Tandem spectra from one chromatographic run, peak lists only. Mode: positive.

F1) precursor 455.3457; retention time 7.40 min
455.350:55 447.327:50 446.833:57 351.703:38 340.208:42 243.149:47 221.135:51 188.103:83 133.088:100 89.061:49

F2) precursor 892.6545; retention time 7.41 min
892.654:100 592.352:32 505.321:24 308.852:23 299.206:35 265.179:24 248.004:22 184.890:23 177.115:25 171.139:25

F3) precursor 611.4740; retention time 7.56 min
611.480:100 609.389:46 475.027:37 419.291:37 287.201:40 283.262:45 222.137:39 217.141:40 166.062:39 102.065:45

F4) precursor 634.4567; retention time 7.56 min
634.451:100 569.294:62 460.235:49 421.174:60 399.920:50 270.279:63 266.226:53 216.895:53 188.103:50 89.058:51

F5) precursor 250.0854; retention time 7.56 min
250.089:67 233.078:42 232.076:100 223.090:23 205.995:33 204.122:30 204.086:78 176.063:34 129.035:46 105.033:30

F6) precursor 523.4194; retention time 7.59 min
523.413:100 465.182:30 330.307:41 329.305:30 284.247:30 177.141:30 133.086:37 127.147:29 117.098:29 89.059:37

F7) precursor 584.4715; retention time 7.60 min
584.479:80 567.449:100 519.083:42 371.257:49 309.684:38 301.141:37 177.112:62 155.110:36 146.094:37 133.086:66

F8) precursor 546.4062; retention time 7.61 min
546.412:80 522.849:57 317.708:60 295.695:62 256.166:66 243.160:56 239.153:61 177.114:82 133.094:100 102.069:55

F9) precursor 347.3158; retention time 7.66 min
331.303:39 304.303:52 278.943:38 197.233:38 151.097:100 133.085:88 127.109:38 109.099:54 89.057:39 86.071:39

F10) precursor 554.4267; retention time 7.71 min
554.421:100 537.446:29 395.286:33 299.292:28 177.110:30 133.085:40 102.067:27 101.058:28 97.102:31 89.054:27

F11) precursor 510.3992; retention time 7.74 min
510.402:100 494.420:35 493.418:36 467.377:20 465.391:29 425.919:24 283.179:34 143.113:22 133.087:37 89.060:28

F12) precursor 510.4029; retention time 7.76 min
510.408:44 493.409:100 283.177:25 221.134:27 185.127:26 183.117:25 155.098:26 140.076:25 133.083:38 99.121:24

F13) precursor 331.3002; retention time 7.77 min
331.301:100 326.905:21 316.137:18 254.864:18 183.096:20 161.101:20 149.058:44 147.083:31 137.132:20 111.115:32

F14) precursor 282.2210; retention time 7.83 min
282.221:100 212.105:15 211.134:14 170.095:14 162.138:19 137.094:6 132.992:17 80.952:20

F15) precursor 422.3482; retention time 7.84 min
422.343:79 405.358:100 405.330:60 377.324:69 332.816:33 226.978:32 201.077:34 191.002:33 133.086:44 99.113:31

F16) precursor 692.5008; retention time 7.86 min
692.499:100 649.026:30 648.388:27 282.290:30 237.132:26 222.149:26 192.149:27 184.886:32 147.122:27 146.094:30

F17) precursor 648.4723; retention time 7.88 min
648.474:100 645.515:17 636.958:16 630.891:22 628.492:25 391.733:17 347.188:18 327.157:16 159.099:17 89.054:17

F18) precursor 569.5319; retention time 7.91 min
569.530:100 539.979:33 537.405:28 332.218:28 301.207:26 227.131:26 184.895:28 177.109:32 176.103:28 97.026:28

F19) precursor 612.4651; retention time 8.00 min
610.423:54 488.324:50 377.205:54 327.236:100 327.207:50 268.817:49 221.140:54 191.180:56 153.091:65 133.090:66

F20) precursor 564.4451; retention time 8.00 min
564.452:49 347.205:37 343.217:41 309.276:100 303.177:36 216.125:36 215.128:92 207.971:40 145.094:37 138.918:35

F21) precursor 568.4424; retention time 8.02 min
568.441:100 485.391:47 327.201:55 289.280:53 264.076:48 248.239:71 215.139:62 155.112:48 133.083:46 97.108:71

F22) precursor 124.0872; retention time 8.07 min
124.088:100 85.557:24

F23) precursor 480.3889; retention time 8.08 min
480.393:100 257.233:40 239.151:70 177.144:40 170.085:45 150.129:42 149.069:34 140.066:34 133.084:46 111.115:40

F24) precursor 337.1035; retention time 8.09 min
337.100:100 335.224:32 335.002:39 261.263:47 258.852:33 231.245:38 147.950:42 125.133:37 125.062:36 122.105:36

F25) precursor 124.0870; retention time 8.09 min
124.086:100 100.035:27

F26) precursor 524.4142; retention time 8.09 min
524.422:100 507.423:52 247.026:53 185.232:69 177.109:55 153.096:61 120.068:58 107.093:53 100.127:50 97.102:62

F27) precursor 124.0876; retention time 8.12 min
124.086:100 123.098:17

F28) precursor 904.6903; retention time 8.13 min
904.691:100 887.680:17 732.560:16 505.142:15 403.035:18 265.162:19 173.156:44 155.107:16 140.078:17 115.108:16

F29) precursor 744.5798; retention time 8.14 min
744.579:100 630.786:28 517.341:31 514.754:28 426.773:29 253.121:31 225.259:30 197.139:32 183.203:30 113.135:32

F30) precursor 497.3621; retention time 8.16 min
497.365:100 424.292:42 397.293:28 381.275:54 337.280:26 283.182:29 273.022:32 224.002:28 205.137:28 87.046:29

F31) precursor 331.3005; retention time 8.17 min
331.304:100 304.241:54 288.864:51 254.103:55 197.921:50 196.985:50 191.073:46 183.220:50 151.093:50 149.061:77

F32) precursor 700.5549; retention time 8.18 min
700.563:100 698.151:51 663.479:50 538.327:56 514.353:51 497.128:51 155.179:50 133.088:62 131.068:55 89.066:46

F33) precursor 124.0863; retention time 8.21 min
124.087:100 112.037:31

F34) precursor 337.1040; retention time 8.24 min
337.106:100 319.280:32 304.334:50 217.070:29 216.921:31 183.026:57 150.061:31 125.078:42 120.092:27 97.968:30

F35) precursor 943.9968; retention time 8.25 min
943.986:100 675.556:27 642.740:27 543.143:33 541.176:31 489.155:30 484.680:31 315.095:33 291.247:33 226.185:30

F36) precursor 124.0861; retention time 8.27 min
124.089:100 80.309:3

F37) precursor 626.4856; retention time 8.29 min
626.484:100 624.448:17 591.418:25 465.368:28 275.177:17 210.109:22 163.103:18 161.114:18 127.145:18 89.059:27

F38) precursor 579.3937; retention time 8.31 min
493.425:65 394.875:74 257.246:100 215.147:81 213.965:66 206.072:74 102.067:72 90.976:71 89.062:95 80.948:67

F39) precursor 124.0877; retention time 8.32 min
124.112:56 124.087:100 124.037:37 123.087:48

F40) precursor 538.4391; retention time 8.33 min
535.480:71 515.431:61 493.416:91 493.094:81 424.198:61 333.836:100 242.847:62 166.085:70 139.052:72 133.082:62

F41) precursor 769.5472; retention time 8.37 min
769.542:100 766.822:39 387.202:47 362.931:38 351.225:36 226.951:36 139.075:38 133.085:62 130.096:36 89.060:37

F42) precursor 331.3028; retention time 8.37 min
331.302:100 297.181:44 225.271:38 196.007:48 184.897:54 182.902:38 149.057:65 113.076:40 112.064:40 111.062:53

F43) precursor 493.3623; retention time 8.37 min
482.871:66 449.379:100 331.207:57 243.170:59 239.152:72 230.065:59 173.148:66 158.966:58 133.085:95 115.114:66

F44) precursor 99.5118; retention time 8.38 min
99.509:100 97.010:72

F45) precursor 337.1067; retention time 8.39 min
337.105:100 335.297:30 331.845:36 273.265:33 234.954:56 232.147:32 190.900:41 184.881:26 133.012:41 96.079:36

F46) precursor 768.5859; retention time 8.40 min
344.098:55 327.064:63 277.835:65 271.794:56 269.127:55 247.201:55 216.134:100 184.889:74 144.080:58 143.085:60

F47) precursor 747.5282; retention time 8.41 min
747.532:100 576.770:26 452.193:25 409.309:33 295.692:36 291.278:26 233.135:25 177.109:27 175.154:25 158.088:28

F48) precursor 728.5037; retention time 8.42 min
726.533:75 726.023:100 725.516:72 718.017:41 716.995:41 399.817:44 291.200:35 215.131:38 177.112:64 89.059:53

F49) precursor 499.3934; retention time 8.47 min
499.391:100 497.371:33 497.225:40 447.327:36 381.216:35 329.240:47 182.916:35 147.013:31 140.071:39 100.077:36

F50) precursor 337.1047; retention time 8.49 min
337.104:100 300.811:18 291.156:33 276.885:34 258.034:28 220.118:7 184.082:30

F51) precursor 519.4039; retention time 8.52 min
481.387:54 403.199:37 249.209:39 243.180:40 231.195:46 213.062:43 173.155:100 115.111:62 99.082:40 76.075:41

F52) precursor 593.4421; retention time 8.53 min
593.440:100 585.440:62 584.932:47 576.923:57 333.781:35 221.140:61 199.123:33 144.076:33 133.087:31 89.063:46

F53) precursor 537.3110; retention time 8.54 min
537.319:100 490.841:33 389.105:29 366.972:38 344.869:37 202.894:35 185.983:42 184.886:37 177.112:32 158.969:42

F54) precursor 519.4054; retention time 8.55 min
481.391:39 407.294:42 328.763:40 272.198:39 270.230:42 174.160:43 173.152:100 117.090:71 95.062:42 81.031:52

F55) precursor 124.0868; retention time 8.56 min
124.088:100 79.016:24 78.881:14

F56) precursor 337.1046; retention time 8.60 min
337.103:100 320.289:30 291.196:29 273.166:38 267.193:27 266.179:46 256.268:44 226.954:27 133.991:34 127.113:44

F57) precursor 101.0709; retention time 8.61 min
101.073:100 98.003:32

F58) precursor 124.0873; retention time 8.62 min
124.087:100 124.038:22 123.964:20 123.093:17

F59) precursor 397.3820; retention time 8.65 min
397.383:100 284.200:47 239.236:45 226.957:48 202.167:44 201.162:49 184.884:50 171.137:44 141.089:49 135.115:51

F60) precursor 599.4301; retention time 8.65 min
599.439:100 597.536:26 597.422:27 475.291:31 420.790:26 298.811:28 291.202:31 284.824:27 247.010:28 97.089:28

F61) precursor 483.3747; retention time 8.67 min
481.273:71 474.860:82 473.325:47 340.212:74 188.106:51 166.093:57 156.107:63 133.083:100 111.071:48 89.055:66

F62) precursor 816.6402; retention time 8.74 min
816.640:100 799.603:16 556.696:13 501.877:15 453.377:15 341.342:13 175.107:14 133.084:13 97.101:14 89.060:24

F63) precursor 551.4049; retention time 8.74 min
289.239:51 249.202:49 234.172:48 231.200:68 174.155:52 173.152:78 117.091:93 116.114:61 115.113:100 101.097:52

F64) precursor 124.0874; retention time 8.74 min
124.085:100 90.662:15

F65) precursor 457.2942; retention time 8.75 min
457.297:88 455.336:100 437.726:27 422.403:27 414.793:32 365.199:40 245.189:31 216.927:26 165.092:32 158.967:37

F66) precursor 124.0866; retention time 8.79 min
124.086:100 78.038:19

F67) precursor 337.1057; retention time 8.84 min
337.109:100 319.252:19 315.071:15 311.141:26 252.868:8 208.924:45 151.096:46 120.018:21

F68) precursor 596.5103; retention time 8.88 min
593.479:78 580.480:80 579.479:83 483.299:85 433.453:78 301.718:100 258.894:83 243.154:94 184.891:90 125.033:94

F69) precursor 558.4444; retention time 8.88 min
558.442:100 556.480:28 344.778:20 284.827:24 218.917:20 184.883:22 113.136:22 111.127:23 90.977:20 89.060:21

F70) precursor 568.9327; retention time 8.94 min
498.401:39 315.289:52 252.265:51 233.175:51 232.189:44 200.871:40 173.154:55 133.086:44 117.091:100 115.114:67

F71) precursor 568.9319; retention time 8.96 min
552.497:100 473.757:32 314.279:39 280.264:31 265.269:37 250.248:44 173.154:35 146.111:29 109.100:36 99.082:31

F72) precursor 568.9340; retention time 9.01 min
540.011:38 451.858:35 285.815:35 202.899:39 175.133:51 168.058:42 168.040:46 164.920:100 117.092:34 115.110:57

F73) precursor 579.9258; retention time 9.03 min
337.912:52 332.714:43 301.745:57 214.154:46 191.164:52 173.155:56 164.917:60 133.089:61 117.089:46 115.113:100

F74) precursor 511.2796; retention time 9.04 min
511.278:50 509.387:35 495.334:25 493.416:34 190.906:26 184.921:26 160.954:29 153.111:25 142.939:100 107.996:24

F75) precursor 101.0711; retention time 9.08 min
101.094:100 101.069:71 100.647:49

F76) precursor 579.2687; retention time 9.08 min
410.779:24 269.711:20 190.901:22 182.935:21 164.921:100 134.120:24 123.120:18 116.115:18 101.058:19 90.979:19

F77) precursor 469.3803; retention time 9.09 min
469.376:100 442.761:28 298.804:41 287.183:78 284.825:45 247.007:36 180.913:38 162.903:42 147.016:42 80.948:29

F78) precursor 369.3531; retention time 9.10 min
369.354:100 324.825:37 189.163:37 184.895:44 182.884:40 136.116:36 123.116:48 109.102:48 95.086:43 91.062:35

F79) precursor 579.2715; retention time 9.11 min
398.915:13 358.074:11 282.818:12 267.008:13 214.152:12 197.161:14 164.950:14 164.921:100 163.111:12 151.096:12

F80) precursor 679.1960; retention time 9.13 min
663.458:49 551.336:38 511.284:49 439.210:42 401.759:33 327.073:41 264.864:31 264.841:74 160.948:37 142.937:100

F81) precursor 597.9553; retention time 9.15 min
308.245:59 299.749:68 243.168:74 231.200:64 226.956:94 214.157:61 173.154:99 117.089:100 115.112:98 81.030:59

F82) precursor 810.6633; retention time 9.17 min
810.662:96 793.637:65 433.427:38 326.815:32 289.238:46 217.182:57 212.044:33 191.145:33 157.099:33 145.121:100

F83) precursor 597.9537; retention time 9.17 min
582.232:54 233.172:54 214.159:55 212.181:60 183.123:52 174.159:60 173.154:86 117.093:73 115.112:100 101.122:54

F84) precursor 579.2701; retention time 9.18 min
559.532:19 559.400:16 506.748:16 255.035:18 210.927:33 208.912:17 164.920:100 142.937:27 95.087:17 90.976:16

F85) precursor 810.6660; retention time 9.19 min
810.670:61 793.637:62 652.499:28 505.417:26 433.354:53 328.831:31 316.848:27 289.240:34 145.121:100 105.915:24

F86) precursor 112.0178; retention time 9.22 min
98.005:69 97.008:100

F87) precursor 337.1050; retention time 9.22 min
337.108:100 335.141:17 319.293:30 268.961:23 258.150:27 230.867:19 208.910:17 151.093:22 140.997:23 105.072:21

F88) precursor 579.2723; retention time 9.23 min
514.285:21 511.296:24 298.907:22 284.824:23 212.949:20 210.920:47 173.161:21 164.922:100 142.940:44 90.977:24

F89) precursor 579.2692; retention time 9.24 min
579.269:39 576.502:25 522.636:23 410.762:24 403.366:21 343.092:24 318.861:25 213.123:23 210.923:36 164.921:100

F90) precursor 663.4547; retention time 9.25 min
663.461:76 607.382:45 551.328:100 496.270:51 495.266:87 439.192:49 415.789:42 398.299:42 383.139:77 327.076:54

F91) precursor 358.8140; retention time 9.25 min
357.225:33 341.235:42 339.229:27 218.120:34 216.924:40 191.912:34 188.914:39 164.077:18 163.077:100

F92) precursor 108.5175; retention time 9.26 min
98.013:100

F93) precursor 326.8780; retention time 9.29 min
325.283:28 298.876:32 180.918:27 176.980:41 162.911:27 158.962:100 125.093:35 120.989:28 107.969:26 90.978:51

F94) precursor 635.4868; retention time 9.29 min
635.491:73 630.445:53 400.726:55 347.332:54 269.719:71 231.194:51 175.136:100 173.153:89 115.114:46 101.096:51

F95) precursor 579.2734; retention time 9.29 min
577.502:64 577.386:56 466.731:45 450.845:50 379.259:47 279.877:45 238.901:50 202.894:50 164.918:100 120.989:55

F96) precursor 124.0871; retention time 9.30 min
124.087:100 114.893:9

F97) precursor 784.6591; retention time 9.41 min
782.643:100 781.251:70 714.598:74 714.561:60 713.576:87 711.554:64 641.490:85 641.457:77 540.728:66 306.902:61

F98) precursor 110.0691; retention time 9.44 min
106.011:100 86.292:12

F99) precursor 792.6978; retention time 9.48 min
790.701:24 548.741:19 446.768:23 346.777:24 311.290:25 306.735:21 288.840:22 284.271:26 283.263:100 212.056:21

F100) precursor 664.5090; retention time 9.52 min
664.501:57 655.982:39 395.298:39 351.259:39 243.176:52 233.179:58 214.150:39 173.154:100 117.091:65 102.098:35

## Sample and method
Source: Homo sapiens
Mass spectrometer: maXis
Clinical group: healthy
Material: skin swab, Face
Method: C18 positive ESI, maXis Q-TOF
Time: week 0.5
Treatment: personal products before study
Data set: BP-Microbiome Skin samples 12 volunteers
